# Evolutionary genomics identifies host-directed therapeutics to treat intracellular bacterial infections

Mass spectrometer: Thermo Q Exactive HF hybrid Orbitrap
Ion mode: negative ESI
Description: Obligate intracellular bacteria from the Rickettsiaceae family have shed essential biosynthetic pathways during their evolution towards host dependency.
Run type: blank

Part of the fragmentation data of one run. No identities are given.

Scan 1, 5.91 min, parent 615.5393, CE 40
(90.995,2)|(283.264,100)|(301.771,7)|(301.813,5)|(452.151,3)

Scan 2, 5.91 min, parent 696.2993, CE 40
(80.794,65)|(91.151,65)|(97.354,74)|(120.293,74)|(301.801,100)

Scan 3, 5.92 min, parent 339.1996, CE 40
(52.897,2)|(183.011,39)|(184.019,4)|(339.200,100)

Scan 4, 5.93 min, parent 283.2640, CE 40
(283.189,1)|(283.264,100)

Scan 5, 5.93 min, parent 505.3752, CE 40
(59.013,100)|(132.071,2)|(301.808,3)|(331.270,2)|(401.123,2)|(445.352,7)

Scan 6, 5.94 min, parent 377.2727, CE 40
(52.685,100)|(99.377,91)|(145.949,81)|(186.183,92)|(333.629,93)

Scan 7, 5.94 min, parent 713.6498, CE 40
(61.987,100)|(381.374,31)

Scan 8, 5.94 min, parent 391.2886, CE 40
(59.013,100)|(331.268,2)

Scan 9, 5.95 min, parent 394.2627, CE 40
(59.013,26)|(61.987,100)|(102.962,12)|(126.052,12)|(226.937,13)|(289.833,13)|(301.777,27)|(301.810,20)

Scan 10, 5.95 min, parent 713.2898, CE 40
(61.987,100)|(105.073,2)|(120.046,2)|(301.797,3)|(381.375,22)|(556.821,2)

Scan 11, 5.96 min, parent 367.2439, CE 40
(122.149,90)|(217.004,98)|(258.235,100)|(272.942,81)|(301.779,96)

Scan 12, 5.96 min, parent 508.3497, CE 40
(55.873,10)|(61.987,100)|(63.828,13)|(65.263,11)|(98.243,12)|(106.976,11)|(284.623,12)|(301.798,18)

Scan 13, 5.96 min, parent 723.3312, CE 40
(61.987,100)|(216.965,8)|(217.124,7)|(301.790,11)|(332.401,8)|(515.410,8)

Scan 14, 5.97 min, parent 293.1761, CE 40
(71.013,8)|(79.956,8)|(96.959,43)|(136.089,23)|(177.092,9)|(192.115,25)|(193.158,53)|(220.146,57)|(221.154,100)|(236.105,73)|(248.270,7)|(249.186,17)|(274.882,21)|(293.178,79)

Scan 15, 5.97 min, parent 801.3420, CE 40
(61.987,100)|(137.845,3)|(140.907,3)|(192.212,4)|(267.752,3)|(289.337,3)|(301.763,7)|(301.803,19)

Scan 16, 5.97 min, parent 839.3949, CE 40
(61.987,100)|(164.098,6)|(166.104,6)|(236.263,6)|(248.953,5)|(301.794,13)|(582.872,6)

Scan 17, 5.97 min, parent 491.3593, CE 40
(265.946,50)|(288.319,46)|(301.801,100)|(472.200,47)

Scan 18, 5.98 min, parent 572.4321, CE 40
(233.154,44)|(301.793,30)|(429.254,10)|(572.429,100)

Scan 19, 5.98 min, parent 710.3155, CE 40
(58.089,9)|(59.013,100)|(61.987,13)|(172.974,8)|(301.799,16)|(478.584,8)|(692.031,9)

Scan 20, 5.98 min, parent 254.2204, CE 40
(57.956,6)|(58.933,9)|(66.009,7)|(196.908,7)|(225.985,7)|(254.220,100)

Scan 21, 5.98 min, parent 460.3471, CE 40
(77.983,16)|(234.990,20)|(301.780,23)|(339.328,100)

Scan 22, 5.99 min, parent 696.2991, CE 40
(171.953,64)|(275.286,57)|(301.799,100)|(614.808,83)

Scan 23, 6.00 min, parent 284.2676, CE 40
(50.056,5)|(59.670,5)|(66.511,5)|(284.268,100)

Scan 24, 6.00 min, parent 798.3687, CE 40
(59.012,100)|(68.995,19)|(164.114,17)|(218.993,18)|(301.781,22)|(371.083,20)

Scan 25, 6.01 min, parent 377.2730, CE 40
(56.583,54)|(56.826,49)|(69.421,55)|(83.737,50)|(93.886,48)|(94.486,55)|(104.686,45)|(182.561,52)|(185.034,50)|(215.643,63)|(301.773,100)

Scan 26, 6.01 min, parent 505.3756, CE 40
(59.013,100)|(114.856,6)|(229.095,6)|(301.787,12)|(445.356,8)

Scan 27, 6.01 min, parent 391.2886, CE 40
(59.013,100)|(301.776,2)|(331.267,3)

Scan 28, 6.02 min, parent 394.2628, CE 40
(61.987,100)|(158.852,16)|(168.136,16)|(292.990,18)

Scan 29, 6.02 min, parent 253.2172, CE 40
(89.078,2)|(253.217,100)

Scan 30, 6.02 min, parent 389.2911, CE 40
(59.013,100)|(216.265,27)|(273.723,26)|(279.786,29)|(301.803,32)|(328.737,26)
